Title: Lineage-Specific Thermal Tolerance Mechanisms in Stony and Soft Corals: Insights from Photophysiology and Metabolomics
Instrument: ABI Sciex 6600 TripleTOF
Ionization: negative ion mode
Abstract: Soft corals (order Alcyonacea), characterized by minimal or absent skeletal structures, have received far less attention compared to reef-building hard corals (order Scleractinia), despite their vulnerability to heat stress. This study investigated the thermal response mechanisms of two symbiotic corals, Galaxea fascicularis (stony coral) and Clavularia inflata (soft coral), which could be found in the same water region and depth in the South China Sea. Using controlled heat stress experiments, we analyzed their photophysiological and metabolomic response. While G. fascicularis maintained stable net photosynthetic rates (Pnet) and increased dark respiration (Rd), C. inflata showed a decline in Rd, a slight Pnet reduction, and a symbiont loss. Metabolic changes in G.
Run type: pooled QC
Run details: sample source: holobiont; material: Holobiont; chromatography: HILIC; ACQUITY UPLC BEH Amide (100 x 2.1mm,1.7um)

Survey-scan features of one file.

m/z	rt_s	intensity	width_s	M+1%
134.047	162	1.4e7	2	-
947.548	162	1.2e7	4	46
943.519	162	1.2e7	4	58
945.532	162	1.2e7	4	51
481.258	162	1.2e7	3	25
949.563	162	8.3e6	4	49
951.578	162	7.1e6	5	56
953.589	162	4.5e6	4	47
941.503	162	4.0e6	4	60
706.293	162	2.7e6	7	-
483.274	162	2.5e6	3	-
108.902	162	2.4e6	14	-
297.013	162	1.6e6	4	-
165.990	162	1.2e6	22	-
554.273	162	1.2e6	4	-
198.006	162	8.8e5	17	-
98.976	162	8.8e5	82	-
549.453	162	8.8e5	4	-
182.979	162	8.3e5	3	-
78.919	162	8.1e5	15	-
683.305	162	6.7e5	3	-
96.922	163	4.2e6	16	-
497.325	163	2.3e6	3	-
439.138	163	1.9e6	5	-
1009.527	163	1.8e6	15	-
541.270	163	1.8e6	3	-
435.117	163	1.7e6	7	-
985.523	163	7.6e5	17	-
660.462	163	7.1e5	5	-
710.454	163	7.1e5	5	-
659.306	163	7.0e5	3	-
202.828	163	6.7e5	7	-
627.285	164	5.4e6	3	41
148.864	164	4.5e6	20	-
157.908	164	4.4e6	19	-
155.911	164	4.4e6	19	-
925.564	164	3.2e6	5	61
159.906	164	1.2e6	17	-
920.525	164	9.4e5	3	-
150.861	164	7.6e5	15	-
